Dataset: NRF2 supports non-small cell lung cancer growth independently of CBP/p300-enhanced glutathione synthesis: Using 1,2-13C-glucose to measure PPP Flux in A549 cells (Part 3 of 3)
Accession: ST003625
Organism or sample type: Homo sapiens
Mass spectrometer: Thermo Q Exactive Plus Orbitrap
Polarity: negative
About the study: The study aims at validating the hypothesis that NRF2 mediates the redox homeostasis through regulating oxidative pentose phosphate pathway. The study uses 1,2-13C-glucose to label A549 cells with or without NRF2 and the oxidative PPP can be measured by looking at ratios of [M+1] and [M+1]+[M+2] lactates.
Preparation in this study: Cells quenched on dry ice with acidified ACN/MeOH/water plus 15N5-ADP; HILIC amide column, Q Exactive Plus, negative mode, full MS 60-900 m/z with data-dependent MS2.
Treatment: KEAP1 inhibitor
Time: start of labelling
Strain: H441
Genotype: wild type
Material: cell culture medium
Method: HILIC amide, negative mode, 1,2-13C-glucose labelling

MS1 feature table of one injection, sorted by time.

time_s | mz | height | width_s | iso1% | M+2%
13 | 61.971 | 1.3e5 | 7 | - | -
13 | 96.008 | 2.2e5 | 12 | - | -
13 | 372.914 | 7.6e4 | 2 | - | -
13 | 369.097 | 7.5e4 | 7 | - | -
14 | 73.028 | 8.4e5 | 2 | - | -
14 | 169.876 | 3.4e5 | 2 | - | -
14 | 127.050 | 1.3e5 | 12 | - | -
14 | 102.063 | 6.7e4 | 7 | - | -
14 | 100.003 | 1.1e5 | 8 | - | -
14 | 127.000 | 8.2e5 | 2 | 8 | -
14 | 115.039 | 3.1e5 | 2 | - | -
14 | 295.085 | 7.0e4 | 13 | - | -
15 | 217.011 | 1.7e5 | 17 | - | -
15 | 94.029 | 9.5e4 | 6 | - | -
15 | 135.970 | 1.1e6 | 19 | - | -
15 | 105.045 | 1.4e5 | 5 | - | -
15 | 249.100 | 4.8e5 | 5 | - | -
15 | 169.876 | 3.0e5 | 3 | - | -
15 | 129.054 | 2.5e5 | 8 | - | -
15 | 604.851 | 9.2e4 | 9 | - | -
15 | 116.968 | 7.0e4 | 5 | - | -
16 | 99.019 | 1.3e5 | 12 | - | -
16 | 62.003 | 1.3e5 | 5 | - | -
16 | 239.201 | 8.6e4 | 3 | - | -
16 | 287.984 | 6.7e4 | 6 | - | -
16 | 94.979 | 4.8e5 | 10 | - | -
16 | 248.948 | 1.3e5 | 8 | - | -
16 | 128.034 | 1.1e5 | 16 | - | -
16 | 249.002 | 9.0e4 | 6 | - | -
16 | 241.181 | 7.5e4 | 16 | - | -
16 | 61.019 | 1.7e5 | 3 | - | -
16 | 135.944 | 1.4e5 | 29 | - | -
16 | 174.954 | 9.2e4 | 4 | - | -
16 | 268.094 | 7.5e4 | 7 | - | -
16 | 115.075 | 8.3e5 | 36 | - | -
16 | 116.971 | 9.6e4 | 6 | - | -
16 | 175.000 | 7.5e4 | 9 | - | -
16 | 62.984 | 6.8e4 | 6 | - | -
17 | 73.028 | 8.4e5 | 12 | - | -
17 | 116.024 | 1.3e5 | 8 | - | -
17 | 98.023 | 4.5e5 | 8 | - | -
17 | 354.086 | 1.2e5 | 21 | - | -
18 | 172.957 | 8.6e5 | 44 | - | -
18 | 328.070 | 1.3e5 | 18 | - | -
18 | 82.028 | 1.4e5 | 8 | - | -
18 | 248.846 | 4.9e5 | 5 | - | -
18 | 192.911 | 1.5e5 | 44 | - | -
18 | 116.971 | 8.7e4 | 2 | - | -
18 | 117.054 | 7.7e4 | 2 | - | -
18 | 257.239 | 6.7e4 | 19 | - | -
18 | 130.991 | 9.7e5 | 4 | - | -
18 | 235.953 | 9.7e5 | 43 | - | -
18 | 141.055 | 8.2e4 | 13 | - | -
18 | 155.070 | 7.8e4 | 14 | - | -
18 | 267.233 | 7.1e4 | 3 | - | -
19 | 116.886 | 7.5e4 | 4 | - | -
19 | 130.094 | 7.3e4 | 16 | - | -
19 | 237.950 | 9.7e4 | 14 | - | -
19 | 135.044 | 6.9e4 | 6 | - | -
19 | 173.957 | 1.2e5 | 16 | - | -
19 | 126.904 | 1.7e5 | 22 | - | -
19 | 147.962 | 7.8e4 | 7 | - | -
20 | 91.029 | 6.5e5 | 9 | - | -
20 | 205.159 | 7.1e4 | 6 | - | -
20 | 169.876 | 2.2e5 | 5 | - | -
20 | 112.945 | 6.7e4 | 6 | - | -
20 | 398.123 | 8.8e4 | 17 | - | -
21 | 249.100 | 4.8e5 | 6 | - | -
21 | 118.926 | 2.6e5 | 3 | - | -
21 | 213.149 | 9.2e4 | 2 | - | -
21 | 60.031 | 1.3e5 | 5 | - | -
21 | 95.951 | 9.5e4 | 18 | - | -
22 | 183.102 | 7.6e4 | 16 | - | -
22 | 144.040 | 7.3e4 | 9 | - | -
22 | 314.930 | 1.3e5 | 24 | - | -
22 | 116.971 | 1.1e5 | 4 | - | -
23 | 211.170 | 1.2e5 | 2 | - | -
23 | 394.844 | 8.7e4 | 3 | - | -
23 | 130.991 | 9.7e5 | 4 | - | -
23 | 249.002 | 8.1e4 | 7 | - | -
24 | 248.846 | 4.9e5 | 6 | - | -
24 | 169.876 | 2.3e5 | 2 | - | -
24 | 136.025 | 7.8e4 | 3 | - | -
24 | 142.040 | 7.8e4 | 2 | - | -
24 | 118.917 | 9.4e4 | 36 | - | -
24 | 197.154 | 9.4e4 | 29 | - | -
25 | 118.926 | 2.9e5 | 24 | - | -
25 | 158.126 | 7.4e4 | 6 | - | -
25 | 116.971 | 1.0e5 | 6 | - | -
25 | 120.037 | 1.1e5 | 12 | - | -
25 | 60.014 | 9.1e4 | 4 | - | -
25 | 158.988 | 7.6e4 | 4 | - | -
25 | 159.102 | 6.8e4 | 13 | - | -
26 | 130.991 | 9.1e5 | 4 | - | -
26 | 327.057 | 1.6e5 | 21 | - | -
26 | 331.033 | 6.7e4 | 5 | - | -
26 | 210.931 | 2.9e5 | 43 | - | -
26 | 97.039 | 1.4e5 | 17 | - | -
26 | 287.984 | 8.7e4 | 28 | - | -
26 | 272.883 | 4.3e5 | 43 | - | -
26 | 250.981 | 7.9e4 | 8 | - | -
27 | 249.100 | 5.2e5 | 6 | - | -
27 | 112.039 | 1.3e5 | 14 | - | -
27 | 248.948 | 9.3e4 | 8 | - | -
27 | 195.905 | 4.1e5 | 44 | - | -
27 | 140.985 | 4.0e5 | 33 | - | -
27 | 173.003 | 1.8e5 | 22 | - | -
28 | 100.932 | 2.0e5 | 24 | - | -
28 | 327.086 | 1.1e5 | 16 | - | -
28 | 288.909 | 8.3e4 | 10 | - | -
28 | 169.876 | 2.4e5 | 2 | - | -
28 | 269.212 | 8.3e4 | 23 | - | -
28 | 242.176 | 8.0e4 | 36 | - | -
29 | 154.946 | 1.7e5 | 23 | - | -
29 | 249.002 | 7.2e4 | 3 | - | -
29 | 248.846 | 5.1e5 | 5 | - | -
29 | 146.907 | 1.1e5 | 5 | - | -
29 | 237.951 | 6.8e4 | 4 | - | -
29 | 169.876 | 1.9e5 | 2 | - | -
29 | 68.013 | 1.7e5 | 45 | - | -
29 | 116.922 | 6.7e4 | 2 | - | -
30 | 606.850 | 8.3e4 | 15 | - | -
30 | 130.991 | 8.5e5 | 3 | - | -
30 | 248.933 | 7.0e4 | 8 | - | -
32 | 116.933 | 1.8e5 | 9 | - | -
32 | 120.015 | 8.2e4 | 5 | - | -
32 | 169.876 | 2.2e5 | 5 | - | -
32 | 143.070 | 2.1e5 | 27 | - | -
33 | 130.991 | 8.5e5 | 5 | - | -
33 | 248.843 | 3.9e5 | 2 | - | -
33 | 116.971 | 1.1e5 | 4 | - | -
33 | 165.018 | 1.1e6 | 45 | - | -
33 | 232.924 | 2.3e5 | 43 | - | -
33 | 248.952 | 1.9e5 | 29 | - | -
33 | 125.034 | 6.7e4 | 6 | - | -
34 | 248.849 | 3.8e5 | 2 | - | -
34 | 248.998 | 1.0e5 | 8 | - | -
34 | 125.899 | 6.9e4 | 2 | - | -
34 | 268.094 | 7.9e4 | 4 | - | -
34 | 119.946 | 2.5e5 | 43 | - | -
34 | 116.971 | 1.1e5 | 3 | - | -
34 | 136.025 | 6.7e4 | 5 | - | -
34 | 282.252 | 8.4e4 | 3 | - | -
35 | 249.100 | 5.2e5 | 7 | - | -
35 | 196.994 | 2.5e5 | 48 | - | -
35 | 292.946 | 1.0e5 | 5 | - | -
35 | 71.013 | 1.4e5 | 24 | - | -
35 | 208.072 | 6.7e4 | 32 | - | -
36 | 381.113 | 7.4e4 | 3 | - | -
36 | 209.934 | 9.2e4 | 25 | - | -
36 | 144.110 | 7.6e4 | 5 | - | -
36 | 169.876 | 1.8e5 | 2 | - | -
36 | 85.003 | 1.4e5 | 17 | - | -
37 | 248.846 | 5.0e5 | 5 | - | -
37 | 187.046 | 8.8e4 | 15 | - | -
37 | 397.108 | 8.3e4 | 2 | - | -
37 | 166.022 | 1.3e5 | 32 | - | -
37 | 82.040 | 1.0e5 | 8 | - | -
38 | 130.991 | 7.9e5 | 2 | - | -
38 | 169.876 | 2.1e5 | 1 | - | -
38 | 185.060 | 9.0e4 | 3 | - | -
38 | 460.104 | 8.8e4 | 3 | - | -
39 | 101.034 | 1.2e5 | 5 | - | -
39 | 197.060 | 7.9e4 | 2 | - | -
39 | 248.944 | 6.7e4 | 2 | - | -
39 | 305.082 | 4.6e5 | 3 | 20 | -
39 | 310.902 | 8.2e4 | 21 | - | -
39 | 135.944 | 1.3e5 | 10 | - | -
39 | 208.934 | 6.7e5 | 43 | - | -
39 | 126.904 | 1.6e5 | 8 | - | -
40 | 94.979 | 4.3e5 | 29 | - | -
40 | 116.971 | 1.0e5 | 8 | - | -
40 | 138.018 | 8.1e4 | 2 | - | -
40 | 160.934 | 2.3e5 | 47 | - | -
40 | 248.948 | 9.2e4 | 14 | - | -
41 | 350.860 | 8.2e4 | 5 | - | -
41 | 169.876 | 1.9e5 | 5 | - | -
41 | 95.980 | 7.9e4 | 12 | - | -
42 | 135.044 | 7.8e4 | 3 | - | -
42 | 249.100 | 5.3e5 | 8 | - | -
42 | 213.055 | 4.0e5 | 3 | 21 | -
42 | 248.850 | 3.4e5 | 2 | - | -
42 | 394.844 | 6.7e4 | 11 | - | -
42 | 121.943 | 1.0e5 | 10 | - | -
42 | 130.956 | 9.7e4 | 12 | - | -
42 | 95.951 | 9.3e4 | 24 | - | -
42 | 220.995 | 7.3e4 | 4 | - | -
42 | 92.032 | 8.0e4 | 3 | - | -
43 | 124.990 | 1.4e5 | 35 | - | -
44 | 135.970 | 1.1e6 | 24 | - | -
44 | 232.979 | 1.4e5 | 41 | - | -
44 | 292.891 | 7.1e4 | 4 | - | -
44 | 99.924 | 1.1e5 | 4 | - | -
44 | 286.912 | 1.5e5 | 26 | - | -
44 | 112.954 | 9.1e4 | 17 | - | -
44 | 248.846 | 4.9e5 | 5 | - | -
44 | 61.971 | 1.2e5 | 4 | - | -
45 | 116.933 | 1.5e5 | 5 | - | -
45 | 237.950 | 1.1e5 | 4 | - | -
45 | 248.944 | 8.9e4 | 6 | - | -
